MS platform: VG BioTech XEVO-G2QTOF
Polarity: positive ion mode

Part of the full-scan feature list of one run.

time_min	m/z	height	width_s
12.52	565.136	1.3e2	5
12.53	158.115	2.4e2	5
12.53	365.161	1.7e2	4
12.53	349.180	3.6e2	8
12.53	233.078	2.0e2	3
12.54	158.153	1.2e2	16
12.55	353.211	2.8e2	12
12.55	100.075	1.7e2	17
12.55	122.923	1.4e2	14
12.56	354.412	2.3e2	4
12.56	226.178	2.0e2	2
12.57	231.102	2.1e2	8
12.57	365.176	1.5e2	7
12.57	112.016	1.1e2	4
12.58	254.151	4.7e2	8
12.58	367.185	3.8e2	8
12.58	187.126	2.9e2	5
12.58	365.171	2.4e2	4
12.58	353.193	1.3e2	7
12.58	129.112	1.1e2	11
12.59	130.159	5.0e2	4
12.59	136.022	2.2e2	5
12.60	235.179	2.9e2	5
12.60	202.181	2.8e2	3
12.60	182.191	1.9e2	11
12.60	399.202	1.6e2	2
12.60	182.187	2.0e2	5
12.60	207.158	1.8e2	10
12.60	139.914	1.5e2	12
12.61	200.160	1.5e2	6
12.62	130.157	4.8e2	5
12.62	226.181	2.5e2	7
12.62	198.145	1.7e2	6
12.62	525.229	1.7e2	6
12.62	265.121	1.6e2	7
12.63	103.131	2.2e2	7
12.63	233.081	2.1e2	9
12.63	189.958	1.6e2	6
12.63	111.091	1.5e2	7
12.63	337.211	1.4e2	4
12.63	102.075	1.2e2	9
12.66	367.189	3.1e2	6
12.66	347.182	1.5e2	13
12.66	184.983	1.2e2	3
12.67	158.116	5.1e2	5
12.67	289.139	4.7e2	34
12.67	236.144	3.5e2	7
12.67	70.065	1.4e2	9
12.68	122.921	2.0e2	2
12.68	399.193	2.0e2	6
12.68	191.954	1.2e2	5
12.69	226.174	1.6e2	5
12.69	129.068	1.4e2	6
12.70	206.967	1.1e2	4
12.71	189.962	1.4e2	7
12.72	187.123	2.6e2	6
12.72	129.110	2.1e2	2
12.72	383.180	1.9e2	4
12.72	565.145	1.7e2	4
12.72	349.176	4.1e2	3
12.72	146.982	3.1e2	6
12.72	170.094	2.2e2	3
12.73	202.180	2.2e2	5
12.74	234.964	5.4e2	18
12.74	146.979	3.6e2	4
12.74	338.342	1.6e2	8
12.75	428.999	2.5e2	2
12.81	99.969	2.6e2	4
12.81	89.008	1.8e2	3
12.81	69.991	1.3e2	5
12.82	144.986	3.6e2	6
12.82	180.007	2.8e2	4
12.82	91.005	2.6e2	3
12.84	154.969	4.4e2	6
12.84	102.034	3.6e2	4
12.84	108.022	2.2e2	5
12.85	251.136	4.1e2	4
12.85	252.460	2.3e2	5
12.85	125.958	1.2e2	5
12.85	185.990	1.2e2	3
12.86	130.006	2.9e2	3
12.86	124.957	1.7e2	3
12.87	178.988	5.0e2	3
12.87	140.949	4.2e2	3
12.87	181.977	2.8e2	2
12.87	160.984	2.6e2	6
12.87	125.965	2.1e2	9
12.87	179.998	2.1e2	3
12.87	151.981	2.0e2	3
12.87	200.967	1.3e2	8
12.88	137.988	2.0e2	3
12.88	171.990	1.6e2	2
12.88	190.960	1.3e2	5
12.89	183.962	2.8e2	6
12.89	140.954	2.0e2	4
12.89	258.913	1.8e2	10
12.89	196.993	1.2e2	2
12.89	98.984	1.1e2	4
12.89	242.980	2.4e2	7
12.90	255.921	1.3e2	2
12.90	286.902	1.2e2	5
12.90	284.912	3.4e2	4
12.90	242.984	3.3e2	12
12.90	146.980	1.8e2	5
12.91	256.916	4.8e2	4
12.91	354.842	2.7e2	3
12.91	160.980	2.0e2	3
12.91	188.956	1.3e2	7
12.91	193.006	1.2e2	4
12.93	213.888	3.5e2	3
12.93	284.903	2.3e2	5
12.93	166.985	1.6e2	8
12.93	309.898	1.1e2	4
12.94	144.982	3.5e2	6
12.94	149.931	1.9e2	6
12.94	112.521	1.6e2	13
12.95	153.010	1.5e2	10
12.95	117.959	1.1e2	7
12.95	274.858	1.8e2	3
12.96	158.002	3.5e2	5
12.96	243.886	2.2e2	2
12.96	102.033	1.2e2	4
12.96	167.012	1.2e2	10
12.97	178.986	2.0e2	3
12.97	174.951	1.5e2	11
12.97	91.503	1.5e2	10
12.97	170.976	1.2e2	8
12.98	190.957	1.5e2	4
13.00	110.520	4.9e2	14
13.00	109.022	2.7e2	10
13.00	115.963	1.8e2	6
13.00	242.881	1.7e2	8
13.00	143.962	1.7e2	5
13.00	159.962	1.3e2	7
13.00	158.006	1.2e2	12
13.00	126.953	1.2e2	8
13.00	170.465	1.2e2	6
13.01	90.505	3.4e2	11
13.02	147.968	1.9e2	8
13.03	140.997	1.8e2	7
13.03	153.955	1.7e2	3
13.07	147.971	1.9e2	10
13.07	287.892	1.5e2	14
13.07	111.967	1.4e2	9
13.07	90.007	1.3e2	10
13.08	138.480	1.7e2	5
13.08	131.533	1.1e2	7
13.09	143.956	3.1e2	5
13.09	258.886	2.2e2	7
13.09	111.985	1.8e2	15
13.09	275.894	1.5e2	5
13.09	142.990	1.2e2	12
13.10	202.952	4.4e2	16
13.10	96.961	3.2e2	7
13.10	193.929	2.7e2	12
13.10	98.512	2.6e2	17
13.10	142.954	1.9e2	8
13.10	90.508	1.8e2	7
13.11	199.988	4.6e2	16
13.11	303.885	2.0e2	7
13.11	172.957	2.0e2	8
13.12	156.965	3.9e2	11
13.12	139.959	3.1e2	11
13.12	186.976	1.5e2	10
13.13	195.990	2.8e2	8
13.13	180.990	2.6e2	3
13.13	219.932	1.4e2	5
13.13	140.952	1.1e2	18
13.13	172.994	1.1e2	13
13.15	154.966	4.6e2	20
13.15	141.981	2.1e2	2
13.15	128.971	1.9e2	7
13.15	242.988	1.2e2	3
13.16	126.966	1.4e2	10
13.17	112.956	1.6e2	10
13.17	236.941	1.6e2	6
13.17	152.994	1.2e2	7
13.20	117.934	2.2e2	6
13.20	187.955	1.5e2	8
13.20	137.967	1.2e2	11
13.21	114.968	2.3e2	4
13.22	156.961	3.6e2	5
13.22	184.961	2.0e2	11
13.24	96.960	4.3e2	16
13.25	126.956	1.5e2	12
13.25	186.987	1.2e2	7
13.26	97.970	3.7e2	12
13.26	200.971	1.2e2	2
13.26	114.971	1.9e2	4
13.26	234.954	1.3e2	8
13.26	137.985	1.2e2	5
13.27	98.512	2.0e2	8
13.27	163.937	1.5e2	3
13.27	145.935	1.3e2	7
13.27	201.957	1.1e2	5
13.28	97.967	3.2e2	22
13.28	128.969	2.2e2	5
13.28	208.943	1.9e2	9
13.28	112.958	1.2e2	3
13.28	142.966	1.2e2	4
